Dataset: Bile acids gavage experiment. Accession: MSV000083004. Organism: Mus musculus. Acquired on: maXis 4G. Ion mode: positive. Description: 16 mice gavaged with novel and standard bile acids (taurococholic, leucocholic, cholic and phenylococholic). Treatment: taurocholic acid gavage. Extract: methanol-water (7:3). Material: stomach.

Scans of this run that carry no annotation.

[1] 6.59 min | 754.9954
LARGE, above 33% of base peak: m/z 496.337,518.319
MEDIUM, 8-33%: m/z 104.111,184.074,459.246,497.341,519.323
SMALL, below 8%: m/z 460.249,478.330,498.344,520.323

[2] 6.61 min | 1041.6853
LARGE, above 33% of base peak: m/z 496.335,546.352
MEDIUM, 8-33%: m/z 104.111,184.073,497.340,518.316,547.353,1041.687
SMALL, below 8%: m/z 498.344,519.325,544.333,548.354,599.429,649.454

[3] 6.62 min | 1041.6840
LARGE, above 33% of base peak: m/z 496.337,546.352
MEDIUM, 8-33%: m/z 104.111,184.072,497.341,518.318,544.336,547.356,1041.687
SMALL, below 8%: m/z 498.345,519.326,522.352,548.358,1039.671

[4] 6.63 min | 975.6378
LARGE, above 33% of base peak: m/z 496.337
MEDIUM, 8-33%: m/z 184.073,497.340,518.320
SMALL, below 8%: m/z 104.111,478.331,498.347,519.325,520.328,522.356,523.360

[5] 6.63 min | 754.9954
LARGE, above 33% of base peak: m/z 496.336,518.320
MEDIUM, 8-33%: m/z 104.111,184.075,459.245,497.340,519.323
SMALL, below 8%: m/z 460.249,478.331,498.347,520.326,521.331

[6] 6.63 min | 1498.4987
LARGE, above 33% of base peak: m/z 991.671,992.670
MEDIUM, 8-33%: m/z 496.333,993.666
SMALL, below 8%: m/z 497.338,973.658,991.578,1014.624,1016.723,1017.699,1018.699,1042.675

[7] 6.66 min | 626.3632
LARGE, above 33% of base peak: m/z 122.063,152.074,188.093,220.039,276.062,542.321
MEDIUM, 8-33%: m/z 123.066,140.073,170.081,189.097,206.102,221.039,543.324,572.325

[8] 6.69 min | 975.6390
LARGE, above 33% of base peak: m/z 496.432
MEDIUM, 8-33%: m/z 482.450,497.437
SMALL, below 8%: m/z 104.132,184.109,478.417,483.453,498.440,518.422

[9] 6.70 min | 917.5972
LARGE, above 33% of base peak: m/z 339.351,438.379,480.398,482.450
MEDIUM, 8-33%: m/z 340.356,439.383,462.383,481.402,483.453
SMALL, below 8%: m/z 104.131,216.104,419.335,440.389,463.388

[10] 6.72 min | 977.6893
LARGE, above 33% of base peak: m/z 482.542,496.526
MEDIUM, 8-33%: m/z 483.546,497.531
SMALL, below 8%: m/z 184.145,484.550,498.535,544.542

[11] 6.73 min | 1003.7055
LARGE, above 33% of base peak: m/z 482.543,522.553
MEDIUM, 8-33%: m/z 483.546,523.557
SMALL, below 8%: m/z 184.145,484.550,504.536,524.558

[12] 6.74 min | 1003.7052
LARGE, above 33% of base peak: m/z 482.542,522.552
MEDIUM, 8-33%: m/z 480.525,483.546,523.556,1002.074
SMALL, below 8%: m/z 184.145,481.529,484.549,524.558,585.681,625.690

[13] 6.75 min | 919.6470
LARGE, above 33% of base peak: m/z 480.526,482.542
MEDIUM, 8-33%: m/z 481.530,483.546
SMALL, below 8%: m/z 339.418,438.463,484.549

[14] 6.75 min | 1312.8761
LARGE, above 33% of base peak: m/z 438.464,875.922,876.923
MEDIUM, 8-33%: m/z 439.463,877.926
SMALL, below 8%: m/z 440.471,878.933

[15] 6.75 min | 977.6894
LARGE, above 33% of base peak: m/z 480.526,482.541,496.527,544.543
MEDIUM, 8-33%: m/z 184.143,481.528,483.544,497.531,522.552,976.050
SMALL, below 8%: m/z 498.535,502.518,523.556,545.549

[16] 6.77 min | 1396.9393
LARGE, above 33% of base peak: m/z 480.434,522.452,959.861,960.868
MEDIUM, 8-33%: m/z 481.438,523.454,961.873
SMALL, below 8%: m/z 482.445,524.460,962.877,1001.882

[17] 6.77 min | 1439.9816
LARGE, above 33% of base peak: m/z 959.864,1001.884,1002.887
MEDIUM, 8-33%: m/z 480.433,522.450,960.865,961.875,1003.892
SMALL, below 8%: m/z 481.436,482.449,523.457,962.885,1004.893,1043.892

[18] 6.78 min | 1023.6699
LARGE, above 33% of base peak: m/z 104.130,502.422,544.437
MEDIUM, 8-33%: m/z 480.437,485.356,503.422,522.449,545.439
SMALL, below 8%: m/z 443.339,496.432,497.436,504.431,523.461,524.454

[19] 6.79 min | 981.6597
LARGE, above 33% of base peak: m/z 502.324
MEDIUM, 8-33%: m/z 104.111,443.252,480.341,481.346,482.355,496.338,497.341,503.328,504.337,544.333,981.664
SMALL, below 8%: m/z 483.358,498.344

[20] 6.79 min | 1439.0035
LARGE, above 33% of base peak: m/z 480.342,959.679,960.684,1001.689,1002.693
MEDIUM, 8-33%: m/z 481.344,522.357,961.692,1003.704,1439.016
SMALL, below 8%: m/z 482.354,917.629,962.698,1004.705

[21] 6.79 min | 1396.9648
LARGE, above 33% of base peak: m/z 480.341,522.354,959.685,960.685
MEDIUM, 8-33%: m/z 481.346,523.357,961.697
SMALL, below 8%: m/z 104.112,438.299,482.352,524.358,959.577,962.710,1001.708

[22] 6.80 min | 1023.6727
LARGE, above 33% of base peak: m/z 104.111,502.323,544.336
MEDIUM, 8-33%: m/z 184.074,443.251,480.343,485.260,496.334,497.344,503.327,504.336,545.337,546.348,1023.669

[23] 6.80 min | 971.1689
LARGE, above 33% of base peak: m/z 480.343,496.337
MEDIUM, 8-33%: m/z 481.346,482.354,502.322,522.357,544.338,959.684
SMALL, below 8%: m/z 503.328,504.331,523.356,530.323,545.341,960.697

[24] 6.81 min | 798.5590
LARGE, above 33% of base peak: m/z 502.325
MEDIUM, 8-33%: m/z 104.111,443.250,444.253,503.329,504.338
SMALL, below 8%: m/z 445.266,505.337

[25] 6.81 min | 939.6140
LARGE, above 33% of base peak: m/z 502.324,503.330
MEDIUM, 8-33%: m/z 104.111,443.251,480.343,496.336,497.343,504.332
SMALL, below 8%: m/z 184.076,444.259,481.344,482.363,498.347,499.346

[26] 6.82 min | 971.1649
LARGE, above 33% of base peak: m/z 480.342,496.337,522.352
MEDIUM, 8-33%: m/z 481.350,482.358,502.321,503.333,544.333
SMALL, below 8%: m/z 483.359,497.340,532.334,545.341,959.684,960.679

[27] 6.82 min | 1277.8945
LARGE, above 33% of base peak: m/z 502.321,981.666,982.666
MEDIUM, 8-33%: m/z 104.111,480.348,504.341,544.343,981.578,983.689,984.665
SMALL, below 8%: m/z 481.340,503.338,984.708,1023.673

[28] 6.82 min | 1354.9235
LARGE, above 33% of base peak: m/z 480.343
MEDIUM, 8-33%: m/z 481.343,482.355
SMALL, below 8%: m/z 438.302,439.306,502.327,523.353,982.650

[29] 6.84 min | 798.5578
LARGE, above 33% of base peak: m/z 443.251,502.324
MEDIUM, 8-33%: m/z 104.112,444.265,503.329,504.338
SMALL, below 8%: m/z 184.079,313.270,445.262,480.346,505.347

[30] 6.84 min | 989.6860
LARGE, above 33% of base peak: m/z 480.344,522.353,523.356
MEDIUM, 8-33%: m/z 104.110,184.074,481.344,482.354,496.339,502.323,510.351,524.358
SMALL, below 8%: m/z 497.338,504.341,508.375

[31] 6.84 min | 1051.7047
LARGE, above 33% of base peak: m/z 480.341,572.369
MEDIUM, 8-33%: m/z 104.111,184.074,481.349,482.351,544.329,573.371,1051.709
SMALL, below 8%: m/z 482.293,483.362,502.325,522.355,570.349

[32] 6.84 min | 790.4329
LARGE, above 33% of base peak: m/z 152.072,544.338,545.343
MEDIUM, 8-33%: m/z 140.073,184.076,220.037,276.061,466.325,518.313,574.345,592.353
SMALL, below 8%: m/z 104.112,122.062,546.350

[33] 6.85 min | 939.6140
LARGE, above 33% of base peak: m/z 480.343
MEDIUM, 8-33%: m/z 481.348,502.324
SMALL, below 8%: m/z 104.111,184.074,443.251,482.360,496.340,497.346,503.327,504.340

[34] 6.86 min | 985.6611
LARGE, above 33% of base peak: m/z 522.352
MEDIUM, 8-33%: m/z 104.111,184.075,480.342,502.323,508.371,523.356
SMALL, below 8%: m/z 464.311,481.342,503.330,504.340,518.321,524.357,544.332

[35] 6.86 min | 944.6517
LARGE, above 33% of base peak: m/z 480.341
MEDIUM, 8-33%: m/z 481.346,482.355
SMALL, below 8%: m/z 104.112,464.312,483.357,508.369

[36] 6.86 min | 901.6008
LARGE, above 33% of base peak: m/z 438.296,464.310
MEDIUM, 8-33%: m/z 292.298,310.310,439.298,465.314
SMALL, below 8%: m/z 155.014,173.022,198.053,266.280,420.283,446.302,447.309,466.322

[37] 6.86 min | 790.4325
LARGE, above 33% of base peak: m/z 544.336
MEDIUM, 8-33%: m/z 122.062,152.072,184.075,220.041,276.066,459.248,466.329,518.321,545.342,574.345
SMALL, below 8%: m/z 134.063,188.098,350.141

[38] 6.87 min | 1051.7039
LARGE, above 33% of base peak: m/z 480.341,572.367
MEDIUM, 8-33%: m/z 104.113,184.076,464.301,481.351,502.326,522.362,530.350,531.356,544.331,545.335,573.380,1051.709

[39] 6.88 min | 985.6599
LARGE, above 33% of base peak: m/z 480.343,522.352
MEDIUM, 8-33%: m/z 104.110,184.074,481.345,502.322,508.373,510.353,523.355
SMALL, below 8%: m/z 503.326,504.340,509.373,518.318,524.358

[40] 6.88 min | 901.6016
LARGE, above 33% of base peak: m/z 438.296,464.310
MEDIUM, 8-33%: m/z 292.300,439.302,465.311
SMALL, below 8%: m/z 173.023,266.282,310.306,446.295,466.316,480.345,530.357,532.338,544.330

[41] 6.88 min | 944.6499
LARGE, above 33% of base peak: m/z 480.342
MEDIUM, 8-33%: m/z 464.313,481.346,482.354,510.353
SMALL, below 8%: m/z 104.111,483.362,508.371,509.373

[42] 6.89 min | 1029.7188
LARGE, above 33% of base peak: m/z 104.109,480.339,508.375,510.351,518.318,522.352,544.335,548.368
MEDIUM, 8-33%: m/z 184.075,481.343,502.326,523.351,549.375,1027.705

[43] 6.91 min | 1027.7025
LARGE, above 33% of base peak: m/z 480.344,548.369
MEDIUM, 8-33%: m/z 104.110,184.074,481.346,482.354,502.328,522.355,544.333,549.372,1027.709
SMALL, below 8%: m/z 510.349,518.319,545.341

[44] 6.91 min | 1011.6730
LARGE, above 33% of base peak: m/z 548.369
MEDIUM, 8-33%: m/z 104.111,184.074,502.324,532.336,549.371
SMALL, below 8%: m/z 480.339,496.339,510.351,522.357,530.355,533.340,550.375,570.359

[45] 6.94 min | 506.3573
LARGE, above 33% of base peak: m/z 104.111,184.075
MEDIUM, 8-33%: m/z 86.102,125.003,181.025,195.004,240.098,506.358
SMALL, below 8%: m/z 105.114,176.994,185.078,313.270,314.272,445.267

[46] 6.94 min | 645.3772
LARGE, above 33% of base peak: m/z 188.092,341.303
MEDIUM, 8-33%: m/z 140.073,152.072,206.102,220.037,294.074,342.306,542.321,560.332
SMALL, below 8%: m/z 122.064,170.083,189.096,561.339

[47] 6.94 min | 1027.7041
LARGE, above 33% of base peak: m/z 104.110,480.340,544.334,548.368
MEDIUM, 8-33%: m/z 481.350,482.354,502.322,518.322,522.348,530.364,545.338,549.372,570.355,1027.702

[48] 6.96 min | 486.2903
LARGE, above 33% of base peak: m/z 313.271
MEDIUM, 8-33%: m/z 98.989,155.013,173.023,184.075,314.274
SMALL, below 8%: m/z 95.090,104.110,105.115,109.105,176.993,239.238,257.245,443.249

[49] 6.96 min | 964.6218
LARGE, above 33% of base peak: m/z 480.344
MEDIUM, 8-33%: m/z 481.347,482.357,497.343
SMALL, below 8%: m/z 104.109,313.272,438.295,483.358,496.345,502.325,503.327,518.328,522.353,523.349

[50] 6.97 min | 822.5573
LARGE, above 33% of base peak: m/z 502.326
MEDIUM, 8-33%: m/z 104.112,443.250,503.327,504.338
SMALL, below 8%: m/z 86.102,184.075,421.235,444.257,445.260,459.250,507.272,518.316,528.347

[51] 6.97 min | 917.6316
LARGE, above 33% of base peak: m/z 480.343
MEDIUM, 8-33%: m/z 104.111,438.297,481.350,482.356,518.319,570.352
SMALL, below 8%: m/z 184.074,483.364,502.319,511.276,544.332,571.351,594.367

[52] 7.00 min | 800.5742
LARGE, above 33% of base peak: m/z 443.253,502.327
MEDIUM, 8-33%: m/z 104.110,444.261,445.268,503.327,504.338,505.347
SMALL, below 8%: m/z 184.075,446.263,459.248,504.290,507.277,529.262

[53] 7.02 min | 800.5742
LARGE, above 33% of base peak: m/z 443.252,502.328,503.328,504.339
MEDIUM, 8-33%: m/z 104.111,445.265,505.344
SMALL, below 8%: m/z 184.075,341.306,444.248,452.307,485.257,507.284,518.310

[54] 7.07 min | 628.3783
LARGE, above 33% of base peak: m/z 122.063,152.073,188.093,220.037,276.063,544.337
MEDIUM, 8-33%: m/z 106.069,134.063,140.073,170.083,189.097,206.103,545.339,574.352

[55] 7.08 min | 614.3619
LARGE, above 33% of base peak: m/z 158.084,341.303
MEDIUM, 8-33%: m/z 122.064,140.074,176.093,220.037,342.304,542.323,560.332
SMALL, below 8%: m/z 121.106,184.073,276.060,294.072,462.262

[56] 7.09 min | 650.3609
LARGE, above 33% of base peak: m/z 228.084,445.266,650.366
MEDIUM, 8-33%: m/z 176.995,184.077,246.094,290.037,308.051,365.303,427.260,446.266,530.328,614.341,615.349

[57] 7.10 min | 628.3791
LARGE, above 33% of base peak: m/z 122.063,188.093,220.037,276.063,544.337
MEDIUM, 8-33%: m/z 134.062,140.073,152.072,170.083,206.103,545.342
SMALL, below 8%: m/z 106.069,123.065,294.313

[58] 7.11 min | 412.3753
LARGE, above 33% of base peak: m/z 255.231,312.291
MEDIUM, 8-33%: m/z 102.097,256.235,257.232,313.289,412.371
SMALL, below 8%: m/z 95.090,109.099,126.023,128.103,137.095,224.151,235.007

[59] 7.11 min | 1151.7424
LARGE, above 33% of base peak: m/z 184.075,524.368
MEDIUM, 8-33%: m/z 522.353,525.375
SMALL, below 8%: m/z 524.298,526.377,527.371,544.317,544.349,546.355,547.353,628.391

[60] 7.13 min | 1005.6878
LARGE, above 33% of base peak: m/z 184.075,524.369
MEDIUM, 8-33%: m/z 482.322,522.354,525.372
SMALL, below 8%: m/z 185.078,341.306,480.344,483.325,523.362,526.288,526.376,546.351
